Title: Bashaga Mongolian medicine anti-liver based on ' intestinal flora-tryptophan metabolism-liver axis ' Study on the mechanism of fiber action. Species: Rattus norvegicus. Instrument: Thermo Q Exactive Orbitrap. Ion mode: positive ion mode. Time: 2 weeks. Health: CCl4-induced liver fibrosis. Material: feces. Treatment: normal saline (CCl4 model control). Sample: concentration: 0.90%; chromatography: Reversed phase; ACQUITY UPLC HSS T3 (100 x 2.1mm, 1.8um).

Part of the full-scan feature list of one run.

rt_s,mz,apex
470,203.1797,4.3e5
470,204.1384,2.6e5
470,326.2876,2.6e5
470,573.3173,2.1e5
470,173.1327,1.9e5
470,231.1746,1.9e5
470,159.1171,1.9e5
470,145.1013,1.9e5
470,473.3090,1.8e5
470,804.5303,1.6e5
470,177.1275,1.6e5
470,190.1673,1.6e5
470,288.6411,1.5e5
470,191.1794,1.4e5
470,217.1588,1.1e5
470,131.0857,1.1e5
470,195.1745,1.0e5
472,365.2687,7.7e5
472,258.2429,3.7e5
472,371.2795,3.4e5
472,259.2057,3.3e5
472,407.3308,2.4e5
472,572.4372,2.1e5
472,429.3364,1.7e5
472,205.1952,1.6e5
472,305.2111,1.1e5
474,716.4421,1.0e6
474,417.3144,6.8e5
474,320.1046,4.2e5
474,482.3607,3.7e5
474,319.0965,3.1e5
474,721.3977,1.9e5
474,407.3158,1.6e5
474,644.4944,1.0e5
474,151.0755,1.0e5
476,608.4308,5.5e5
476,200.2279,5.0e5
476,440.3587,4.7e5
476,484.3846,3.3e5
476,265.1800,3.3e5
476,786.4478,2.9e5
476,312.3625,2.3e5
476,130.1544,1.8e5
476,473.3633,1.3e5
478,396.3327,3.6e5
478,447.3470,1.1e5
478,101.0715,9.2e4
481,441.3005,5.1e5
481,312.2534,4.1e5
481,221.1175,3.7e5
481,455.3151,2.4e5
481,161.0963,2.0e5
481,335.2792,1.9e5
483,353.1775,1.6e6
483,394.2040,1.3e6
483,179.1432,1.2e6
483,193.1589,1.1e6
483,161.1326,1.1e6
483,175.1484,1.1e6
483,455.3522,9.6e5
483,207.1746,9.2e5
483,211.1695,8.3e5
483,189.1640,8.2e5
483,149.1327,7.7e5
483,133.1014,7.5e5
483,359.2947,7.5e5
483,147.1170,7.4e5
483,165.1276,7.3e5
483,197.1539,7.3e5
483,163.1483,7.0e5
483,185.1539,6.9e5
483,225.1851,5.9e5
483,181.1589,5.7e5
483,199.1695,5.7e5
483,167.1432,5.5e5
483,183.1381,5.4e5
483,221.2265,5.0e5
483,111.1173,4.9e5
483,135.1170,4.8e5
483,125.1328,4.6e5
483,169.1225,4.6e5
483,437.3417,4.6e5
483,109.1017,3.9e5
483,153.1276,3.9e5
483,121.1016,3.8e5
483,171.1382,3.6e5
483,179.1797,3.6e5
483,123.1171,3.4e5
483,119.0859,3.2e5
483,139.1119,3.1e5
483,157.1225,3.0e5
483,165.1640,2.9e5
483,139.1483,2.6e5
483,143.1068,2.5e5
483,155.1068,2.3e5
483,137.0963,2.3e5
483,393.1962,2.0e5
483,125.0964,1.9e5
483,219.2109,1.7e5
483,105.0704,1.7e5
483,435.2070,1.5e5
483,107.0860,1.5e5
483,141.0912,1.2e5
485,396.2045,1.9e6
485,317.2089,1.7e6
485,330.2639,1.2e6
485,453.3366,9.0e5
485,586.4162,7.5e5
485,278.2198,7.5e5
485,343.2220,5.3e5
485,151.1119,4.4e5
485,378.2318,4.1e5
485,394.1815,3.5e5
485,210.1329,3.0e5
485,239.2006,2.7e5
485,293.2476,2.4e5
485,630.4421,2.1e5
485,137.1327,2.0e5
485,399.3258,1.9e5
485,455.1030,1.8e5
485,321.2417,1.6e5
485,157.9942,1.5e5
485,380.3393,1.4e5
485,151.1483,1.4e5
485,389.7503,1.4e5
485,352.1807,1.3e5
485,326.3783,1.2e5
485,440.3239,1.1e5
485,111.0809,1.1e5
485,115.0757,9.6e4
487,322.2742,1.5e6
487,603.4256,7.6e5
487,717.3959,6.0e5
487,441.3732,4.0e5
487,375.3259,2.5e5
487,391.2844,2.1e5
487,373.2738,2.0e5
487,195.1383,2.0e5
487,417.3366,1.3e5
487,499.3764,1.2e5
487,418.7710,9.7e4
489,498.2831,1.7e6
491,311.2582,1.9e6
491,409.3465,1.4e6
491,313.2738,7.7e5
491,542.3904,6.7e5
491,409.3313,6.4e5
491,510.3559,5.8e5
491,484.3427,5.4e5
491,475.3267,4.5e5
491,203.1067,3.6e5
491,349.2353,3.5e5
491,501.3559,2.7e5
491,130.1542,2.5e5
491,309.2424,2.2e5
491,108.0233,2.1e5
491,739.3771,2.0e5
491,365.1361,2.0e5
491,601.3331,2.0e5
491,614.4110,1.7e5
491,481.2931,1.7e5
491,193.0067,1.3e5
491,612.3228,1.2e5
491,296.1449,1.2e5
494,102.0344,1.9e6
494,225.0910,4.0e5
494,548.3709,2.9e5
494,209.0962,2.8e5
494,316.1834,2.4e5
494,358.2822,1.0e5
494,235.2057,9.8e4
496,498.3638,1.0e6
496,306.2793,6.8e5
496,478.2933,5.4e5
496,439.3214,3.6e5
496,426.3449,3.1e5
496,371.2936,2.4e5
496,305.2475,1.4e5
496,200.2531,1.4e5
496,113.5187,1.2e5
498,109.5221,1.1e6
498,497.3242,8.0e5
498,209.1901,5.1e5
498,631.3588,2.8e5
498,146.0602,2.5e5
498,192.0655,2.5e5
498,508.3768,2.2e5
498,170.4695,1.4e5
498,184.0031,1.3e5
498,100.9572,1.3e5
498,142.9914,1.2e5
500,454.3377,1.3e6
500,421.3465,6.1e5
500,844.4888,1.9e5
500,148.1333,1.7e5
500,111.0167,1.5e5
500,243.0025,1.5e5
500,463.3423,1.3e5
500,799.5205,1.2e5
500,821.5336,1.1e5
500,166.9546,9.8e4
502,383.2947,8.6e5
502,774.4843,7.1e5
502,379.3363,4.5e5
502,399.2719,3.0e5
502,760.5050,2.8e5
502,579.2937,2.2e5
502,424.3290,2.0e5
502,359.2793,1.6e5
502,239.2370,1.6e5
502,377.3202,1.5e5
502,132.1659,1.4e5
502,471.2996,1.3e5
502,489.2312,1.1e5
502,243.1206,1.0e5
502,214.2532,1.0e5
502,779.3665,9.2e4
504,410.3116,1.7e6
504,459.3472,1.0e6
504,441.3370,8.6e5
504,374.2251,7.3e5
504,319.2247,6.7e5
504,177.1640,4.5e5
504,747.4429,4.1e5
504,423.3262,3.8e5
504,415.2667,3.5e5
504,130.1543,2.6e5
504,394.1895,1.9e5
504,471.3473,1.9e5
504,200.2223,1.6e5
504,243.2110,1.5e5
504,572.3644,1.2e5
504,632.3618,1.1e5
504,139.9824,9.3e4
507,409.3315,9.7e5
507,285.2788,3.4e5
507,437.3416,3.3e5
507,391.3209,2.5e5
507,418.2695,1.9e5
507,186.2220,1.8e5
507,156.0423,1.8e5
507,157.9887,1.6e5
507,116.1074,1.4e5
507,111.0247,1.1e5
507,422.2749,1.1e5
509,515.3193,8.4e5
509,455.3529,8.3e5
509,313.2738,6.8e5
509,452.3136,3.6e5
509,198.0174,2.4e5
509,500.3432,2.3e5
509,375.2521,1.7e5
509,248.1495,1.4e5
509,421.3176,1.3e5
509,107.9674,1.2e5
509,208.0210,9.6e4
509,630.4058,9.3e4
511,366.2854,1.2e6
511,112.5201,7.6e5
511,482.3247,6.6e5
511,357.2789,5.9e5
511,775.4375,5.6e5
511,345.2043,5.4e5
511,371.2408,4.8e5
511,296.2585,4.7e5
511,331.2845,4.4e5
511,434.2937,4.3e5
511,226.0123,2.6e5
511,130.1634,2.5e5
511,401.2689,2.3e5
511,510.3641,2.2e5
511,395.3311,2.0e5
511,499.3396,1.6e5
511,412.2544,1.6e5
511,415.3208,1.5e5
511,160.9838,1.5e5
511,251.1643,1.5e5
511,191.1068,1.4e5
511,286.2741,1.4e5
511,179.9857,1.3e5
511,132.0324,1.2e5
511,247.1677,1.2e5
511,427.3211,1.2e5
511,166.9832,1.2e5
511,145.9857,9.6e4
513,110.5222,8.0e5
513,363.2895,5.4e5
513,305.2475,2.8e5
513,145.9807,1.4e5
513,228.0077,1.1e5
513,185.9837,9.4e4
515,190.0501,1.9e6
515,121.0288,7.3e5
518,303.1807,9.3e5
518,338.2691,6.5e5
518,267.2683,5.9e5
518,212.1435,5.7e5
518,353.1622,3.9e5
518,249.2578,2.1e5
518,133.0332,1.8e5
518,251.2371,1.7e5
520,409.3468,5.7e5
520,205.1953,4.5e5
520,732.5095,3.7e5
520,487.3758,3.5e5
520,395.2770,3.0e5
520,411.3624,2.8e5
520,797.4181,2.1e5
520,690.4034,1.7e5
520,812.5285,1.5e5
520,834.5403,1.5e5
520,429.3730,1.4e5
520,101.5093,1.3e5
520,176.9528,1.3e5
520,181.1225,1.3e5
520,188.9789,1.2e5
520,123.0921,1.1e5
522,341.2842,1.8e6
522,688.4839,6.4e5
522,397.3105,5.1e5
522,323.2735,4.9e5
522,167.1433,4.5e5
522,515.2784,4.4e5
522,189.1641,3.4e5
522,228.2325,3.3e5
522,195.1384,2.9e5
522,503.3350,2.6e5
522,645.4334,2.5e5
522,223.1695,2.4e5
522,130.1544,2.3e5
522,473.3628,1.8e5
522,447.2908,1.8e5
522,584.3996,1.4e5
522,790.5155,1.3e5
524,441.3371,7.7e5
524,476.3466,6.4e5
524,524.3716,5.8e5
524,285.2425,4.0e5
524,355.2633,3.4e5
524,453.2980,3.1e5
524,661.4607,2.9e5
524,118.0867,1.8e5
524,806.4873,1.4e5
524,514.3221,1.1e5
524,143.9591,1.1e5
526,644.4578,8.7e5
526,132.0354,4.5e5
526,732.5462,1.2e5
526,182.0225,1.0e5
528,344.2798,7.7e5
528,504.3062,6.1e5
528,441.2614,5.1e5
528,443.3161,3.8e5
528,293.2112,2.9e5
528,469.3298,2.3e5
528,330.3002,1.7e5
528,429.3363,1.7e5
531,600.4318,1.2e6
531,335.2580,9.5e5
531,403.2462,7.6e5
531,541.3350,7.5e5
531,261.2216,7.0e5
531,399.3261,5.8e5
531,357.3002,4.5e5
531,467.2409,4.3e5
531,832.5260,4.0e5
531,349.2950,3.9e5
531,327.2511,3.3e5
531,805.4840,3.0e5
531,313.2737,3.0e5
531,339.2894,2.8e5
531,107.9673,2.0e5
531,307.2269,1.9e5
531,447.3473,1.4e5
533,467.3127,2.0e6
533,191.1795,2.0e6
533,153.1276,1.9e6
533,135.1170,1.9e6
533,396.2046,1.9e6
533,157.1225,1.8e6
533,345.2377,1.7e6
533,118.0655,1.7e6
533,429.3189,1.5e6
533,139.1119,1.5e6
533,143.1069,1.2e6
533,241.2162,1.1e6
533,223.2058,1.0e6
533,372.2899,1.0e6
533,121.1015,9.1e5
533,437.2215,8.9e5
533,205.1953,8.2e5
533,437.2454,8.0e5
533,378.2091,7.9e5
533,125.0964,7.8e5
533,129.0913,7.7e5
533,498.1455,7.4e5
533,481.2929,7.4e5
533,405.3516,6.7e5
533,427.3217,6.1e5
533,405.3000,5.8e5
